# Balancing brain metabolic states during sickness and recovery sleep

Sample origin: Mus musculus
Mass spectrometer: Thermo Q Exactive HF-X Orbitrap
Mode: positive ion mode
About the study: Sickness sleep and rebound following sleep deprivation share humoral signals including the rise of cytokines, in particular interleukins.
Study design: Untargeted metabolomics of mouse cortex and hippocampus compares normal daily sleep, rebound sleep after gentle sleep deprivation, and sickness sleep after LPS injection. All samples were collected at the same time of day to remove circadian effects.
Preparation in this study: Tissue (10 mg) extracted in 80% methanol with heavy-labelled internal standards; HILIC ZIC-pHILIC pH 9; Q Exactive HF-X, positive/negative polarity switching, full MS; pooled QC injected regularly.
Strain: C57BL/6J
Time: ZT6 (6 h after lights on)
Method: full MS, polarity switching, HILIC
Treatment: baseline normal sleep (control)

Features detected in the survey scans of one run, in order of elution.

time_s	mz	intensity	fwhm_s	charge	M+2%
542	262.034	1.2e5	18	-	-
543	86.060	1.1e6	23	-	-
543	164.091	1.1e6	18	-	-
543	265.023	4.9e5	10	-	-
543	117.082	1.4e5	17	-	-
544	176.056	5.0e5	7	-	-
544	232.051	1.8e5	6	-	-
544	418.090	1.4e5	6	-	-
544	156.138	1.3e5	41	-	-
546	107.065	2.8e6	10	-	-
546	148.060	1.6e6	11	1	-
546	153.077	4.2e5	11	-	-
546	177.090	3.7e5	10	-	-
546	165.071	3.3e5	8	-	-
546	135.060	3.1e5	11	-	-
546	167.092	2.0e5	22	-	-
547	365.161	1.8e5	9	-	-
547	198.038	1.4e5	7	-	-
547	102.055	1.3e5	32	-	-
547	364.899	1.3e5	18	-	-
547	392.205	1.2e5	9	-	-
548	498.138	3.7e5	8	-	-
548	264.940	3.2e5	12	-	-
548	342.917	2.5e5	8	-	-
548	359.944	1.4e5	6	-	-
549	350.893	1.6e5	19	-	-
549	122.084	1.4e5	20	-	-
549	344.916	1.4e5	28	-	-
549	97.028	1.3e5	23	-	-
550	290.072	1.4e5	11	-	-
551	87.044	1.7e5	21	-	-
551	127.039	1.6e5	37	-	-
552	116.143	3.7e5	111	-	-
552	238.944	3.6e5	14	-	-
552	317.935	3.1e5	10	-	-
552	328.045	2.3e5	11	-	-
552	362.097	2.3e5	11	-	-
552	388.878	2.2e5	11	-	-
552	426.853	1.5e5	6	-	-
552	161.966	1.2e5	11	-	-
